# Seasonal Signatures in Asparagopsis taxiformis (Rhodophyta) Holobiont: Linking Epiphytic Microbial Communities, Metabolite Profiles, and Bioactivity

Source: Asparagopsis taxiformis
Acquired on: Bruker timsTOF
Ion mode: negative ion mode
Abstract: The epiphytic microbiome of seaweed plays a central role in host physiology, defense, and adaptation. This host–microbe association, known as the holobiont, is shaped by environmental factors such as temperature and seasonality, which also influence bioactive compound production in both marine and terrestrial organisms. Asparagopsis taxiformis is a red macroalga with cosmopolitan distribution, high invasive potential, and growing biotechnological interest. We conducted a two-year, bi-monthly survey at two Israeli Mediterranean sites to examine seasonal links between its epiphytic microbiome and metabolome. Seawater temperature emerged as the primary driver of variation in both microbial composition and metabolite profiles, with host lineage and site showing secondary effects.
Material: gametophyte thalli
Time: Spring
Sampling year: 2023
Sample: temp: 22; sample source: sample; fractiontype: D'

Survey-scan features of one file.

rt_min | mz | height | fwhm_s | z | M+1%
1.11 | 232.897 | 1.9e3 | 53 | - | -
1.11 | 148.962 | 1.2e3 | 17 | - | -
1.14 | 202.988 | 1.9e3 | 74 | - | -
1.16 | 190.919 | 2.1e3 | 64 | - | -
1.16 | 144.966 | 1.6e3 | 23 | - | -
1.17 | 132.982 | 2.1e3 | 92 | - | -
1.21 | 282.871 | 1.7e3 | 28 | - | -
1.24 | 218.007 | 2.4e3 | 57 | - | -
1.24 | 280.906 | 1.3e3 | 8 | - | -
1.26 | 173.014 | 1.7e3 | 34 | - | -
1.26 | 344.853 | 1.2e3 | 7 | - | -
1.29 | 116.951 | 2.5e3 | 201 | - | -
1.29 | 352.842 | 1.2e3 | 7 | - | -
1.31 | 355.849 | 1.5e3 | 6 | - | -
1.35 | 252.894 | 2.3e3 | 98 | - | -
1.35 | 219.908 | 1.7e3 | 59 | - | -
1.41 | 298.902 | 1.6e3 | 67 | - | -
1.50 | 122.968 | 1.5e3 | 6 | - | -
1.52 | 335.853 | 1.8e3 | 58 | - | -
1.52 | 352.842 | 1.3e3 | 13 | - | -
1.57 | 382.819 | 1.3e3 | 17 | - | -
1.62 | 302.868 | 1.6e3 | 7 | - | -
1.62 | 173.014 | 1.4e3 | 14 | - | -
1.83 | 260.883 | 2.6e3 | 67 | - | -
1.83 | 305.876 | 2.1e3 | 89 | - | -
1.84 | 302.867 | 1.2e3 | 10 | - | -
1.86 | 285.880 | 2.4e3 | 103 | - | -
1.86 | 428.828 | 1.8e3 | 118 | - | -
1.89 | 338.862 | 1.9e3 | 101 | - | -
1.89 | 355.849 | 1.5e3 | 37 | - | -
2.01 | 235.906 | 2.9e3 | 139 | - | -
2.01 | 198.954 | 1.7e3 | 124 | - | -
2.05 | 264.926 | 2.1e3 | 249 | - | -
2.05 | 120.912 | 1.6e3 | 5 | - | -
2.08 | 255.902 | 1.7e3 | 39 | - | -
2.08 | 494.800 | 1.7e3 | 49 | - | -
2.13 | 308.884 | 1.4e3 | 12 | - | -
2.15 | 306.831 | 2.0e3 | 60 | - | -
2.15 | 434.845 | 1.3e3 | 12 | - | -
2.25 | 100.986 | 1.4e3 | 10 | - | -
2.37 | 308.885 | 1.5e3 | 17 | - | -
2.43 | 304.833 | 2.3e3 | 67 | - | -
2.63 | 305.876 | 1.5e3 | 8 | - | -
2.65 | 346.847 | 1.7e3 | 162 | - | -
2.73 | 255.902 | 1.1e3 | 12 | - | -
2.79 | 280.875 | 1.1e3 | 6 | - | -
2.82 | 308.885 | 1.5e3 | 31 | - | -
2.84 | 260.883 | 1.2e3 | 9 | - | -
2.91 | 176.937 | 1.2e3 | 12 | - | -
3.28 | 255.234 | 1.7e3 | 32 | - | -
3.33 | 494.799 | 1.4e3 | 33 | - | -
3.52 | 216.834 | 1.2e3 | 13 | - | -
3.54 | 246.818 | 2.4e3 | 69 | - | -
3.56 | 140.978 | 1.3e3 | 16 | - | -
3.61 | 260.842 | 1.2e3 | 6 | - | -
3.63 | 428.828 | 1.4e3 | 45 | - | -
3.66 | 194.876 | 1.5e3 | 21 | - | -
3.73 | 194.907 | 1.6e3 | 74 | - | -
3.73 | 361.867 | 1.1e3 | 23 | - | -
3.75 | 341.871 | 1.2e3 | 9 | - | -
3.81 | 204.971 | 1.2e3 | 9 | - | -
3.83 | 308.885 | 1.6e3 | 71 | - | -
3.85 | 494.799 | 1.3e3 | 7 | - | -
3.87 | 274.821 | 2.5e3 | 29 | - | -
3.90 | 172.843 | 1.6e3 | 30 | - | -
3.90 | 276.818 | 1.3e3 | 14 | - | -
4.12 | 216.834 | 1.7e3 | 9 | - | -
4.14 | 240.824 | 2.0e3 | 19 | - | -
4.16 | 291.897 | 1.7e3 | 63 | - | -
4.19 | 276.811 | 1.8e3 | 20 | - | -
4.19 | 236.829 | 1.6e3 | 11 | - | -
4.21 | 255.234 | 1.4e3 | 71 | - | -
4.23 | 361.868 | 1.2e3 | 7 | - | -
4.26 | 422.675 | 1.5e3 | 22 | - | -
4.31 | 364.875 | 1.3e3 | 20 | - | -
4.35 | 462.670 | 2.5e3 | 34 | - | -
4.35 | 468.664 | 2.1e3 | 31 | - | -
4.35 | 262.908 | 2.0e3 | 202 | - | -
4.35 | 526.669 | 1.1e3 | 10 | - | -
4.43 | 204.972 | 2.4e3 | 32 | - | -
4.43 | 306.898 | 2.2e3 | 315 | - | -
4.43 | 311.894 | 1.4e3 | 12 | - | -
4.47 | 364.808 | 1.8e3 | 13 | - | -
4.47 | 344.852 | 1.2e3 | 10 | - | -
4.48 | 360.813 | 1.6e3 | 10 | - | -
4.50 | 362.811 | 2.8e3 | 16 | - | -
4.53 | 172.843 | 1.2e3 | 12 | - | -
4.55 | 286.771 | 2.1e3 | 10 | - | -
4.55 | 116.893 | 1.5e3 | 10 | - | -
4.55 | 120.910 | 1.3e3 | 20 | - | -
4.55 | 268.828 | 1.1e3 | 9 | - | -
4.57 | 280.778 | 1.8e3 | 10 | - | -
4.59 | 528.698 | 1.4e3 | 16 | - | -
4.60 | 404.763 | 2.5e3 | 7 | - | -
4.62 | 244.907 | 1.6e3 | 41 | - | -
4.62 | 410.756 | 1.6e3 | 8 | - | -
4.62 | 366.847 | 1.2e3 | 12 | - | -
4.64 | 530.696 | 2.2e3 | 31 | - | -
4.66 | 370.861 | 2.3e3 | 29 | - | -
4.66 | 532.693 | 1.4e3 | 16 | - | -
4.67 | 372.859 | 1.6e3 | 24 | - | -
4.69 | 378.748 | 2.1e3 | 14 | - | -
4.69 | 332.926 | 1.4e3 | 5 | - | -
4.71 | 368.845 | 2.1e3 | 27 | - | -
4.74 | 124.988 | 2.8e3 | 13 | - | -
4.74 | 380.746 | 2.2e3 | 17 | - | -
4.76 | 344.846 | 1.7e3 | 13 | - | -
4.76 | 368.728 | 1.4e3 | 11 | - | -
4.78 | 258.844 | 2.5e3 | 29 | - | -
4.78 | 591.614 | 1.5e3 | 17 | - | -
4.78 | 314.817 | 1.2e3 | 6 | - | -
4.82 | 242.177 | 2.0e3 | 10 | - | -
4.84 | 412.854 | 1.3e3 | 12 | - | -
4.86 | 228.834 | 1.6e3 | 15 | - | -
4.88 | 332.719 | 2.7e3 | 19 | - | -
4.88 | 410.856 | 2.2e3 | 16 | - | -
4.90 | 116.894 | 2.1e3 | 20 | - | -
4.90 | 114.896 | 1.9e3 | 16 | - | -
4.90 | 408.858 | 1.9e3 | 6 | - | -
4.92 | 412.686 | 2.8e3 | 15 | - | -
4.96 | 291.897 | 1.6e3 | 30 | - | -
4.99 | 120.910 | 1.7e3 | 39 | - | -
4.99 | 332.839 | 1.2e3 | 13 | - | -
5.01 | 652.597 | 2.8e3 | 9 | - | -
5.01 | 330.762 | 2.2e3 | 18 | - | -
5.01 | 324.756 | 2.2e3 | 84 | - | -
5.01 | 318.762 | 2.1e3 | 85 | - | -
5.01 | 178.051 | 2.0e3 | 9 | - | -
5.01 | 648.601 | 1.4e3 | 5 | - | -
5.01 | 230.812 | 1.3e3 | 13 | - | -
5.07 | 336.756 | 2.7e3 | 12 | - | -
5.07 | 330.841 | 1.6e3 | 12 | - | -
5.07 | 288.810 | 1.5e3 | 12 | - | -
5.11 | 162.902 | 2.1e3 | 88 | - | -
5.14 | 228.833 | 1.3e3 | 15 | - | -
5.16 | 138.941 | 2.6e3 | 10 | - | -
5.16 | 140.938 | 2.0e3 | 5 | - | -
5.16 | 422.672 | 1.4e3 | 6 | - | -
5.18 | 164.900 | 2.0e3 | 135 | - | -
5.18 | 299.045 | 1.7e3 | 25 | - | -
5.20 | 375.674 | 1.5e3 | 24 | - | -
5.22 | 280.911 | 1.9e3 | 17 | - | -
5.22 | 282.910 | 1.8e3 | 20 | - | -
5.22 | 118.912 | 1.6e3 | 65 | - | -
5.25 | 496.755 | 1.9e3 | 18 | - | -
5.27 | 406.693 | 2.8e3 | 8 | - | -
5.29 | 502.749 | 1.5e3 | 8 | - | -
5.32 | 497.756 | 1.4e3 | 10 | - | -
5.32 | 310.936 | 1.4e3 | 10 | - | -
5.34 | 301.053 | 2.3e3 | 30 | - | -
5.34 | 241.076 | 1.7e3 | 19 | - | -
5.37 | 290.808 | 2.4e3 | 6 | - | -
5.39 | 221.067 | 2.7e3 | 27 | - | -
5.42 | 586.140 | 1.7e3 | 5 | - | -
5.44 | 482.674 | 2.7e3 | 8 | - | -
5.48 | 464.667 | 2.0e3 | 44 | - | -
5.51 | 446.756 | 1.7e3 | 7 | - | -
5.54 | 408.672 | 2.6e3 | 6 | - | -
5.54 | 309.172 | 2.6e3 | 10 | - | -
5.56 | 347.126 | 1.8e3 | 8 | - | -
5.58 | 354.721 | 2.7e3 | 8 | - | -
5.58 | 358.717 | 1.7e3 | 6 | - | -
5.62 | 606.781 | 1.4e3 | 44 | - | -
5.62 | 416.901 | 1.2e3 | 10 | - | -
5.64 | 120.910 | 1.3e3 | 30 | - | -
5.67 | 420.677 | 2.9e3 | 42 | - | -
5.67 | 496.632 | 2.7e3 | 8 | - | -
5.67 | 494.633 | 2.5e3 | 8 | - | -
5.67 | 162.901 | 1.8e3 | 30 | - | -
5.67 | 500.604 | 1.8e3 | 5 | - | -
5.67 | 498.632 | 1.7e3 | 5 | - | -
5.67 | 414.683 | 1.6e3 | 6 | - | -
5.69 | 538.682 | 2.3e3 | 16 | - | -
5.69 | 542.680 | 2.2e3 | 17 | - | -
5.71 | 174.841 | 1.9e3 | 23 | - | -
5.71 | 402.877 | 1.8e3 | 6 | - | -
5.71 | 138.875 | 1.1e3 | 15 | - | -
5.73 | 195.140 | 1.7e3 | 6 | - | -
5.75 | 456.659 | 2.3e3 | 6 | - | -
5.75 | 672.635 | 1.5e3 | 6 | - | -
5.77 | 522.636 | 2.9e3 | 7 | - | -
5.77 | 462.655 | 1.3e3 | 5 | - | -
5.79 | 628.646 | 1.5e3 | 14 | - | -
5.79 | 462.669 | 1.0e3 | 9 | - | -
5.83 | 623.652 | 1.5e3 | 9 | - | -
5.85 | 546.592 | 2.2e3 | 10 | - | -
5.85 | 592.581 | 1.9e3 | 5 | - | -
5.85 | 228.813 | 1.6e3 | 9 | - | -
5.85 | 450.821 | 1.2e3 | 22 | - | -
5.87 | 500.817 | 2.6e3 | 180 | - | -
5.88 | 170.845 | 2.3e3 | 33 | - | -
5.88 | 582.627 | 1.9e3 | 4 | - | -
5.88 | 473.650 | 1.9e3 | 4 | - | -
5.88 | 584.625 | 1.8e3 | 5 | - | -
5.88 | 622.652 | 1.6e3 | 14 | - | -
5.92 | 116.951 | 1.4e3 | 28 | - | -
5.93 | 397.861 | 1.5e3 | 32 | - | -
5.95 | 291.897 | 2.4e3 | 57 | - | -
5.95 | 276.938 | 2.2e3 | 4 | - | -
5.95 | 450.825 | 1.3e3 | 13 | - | -
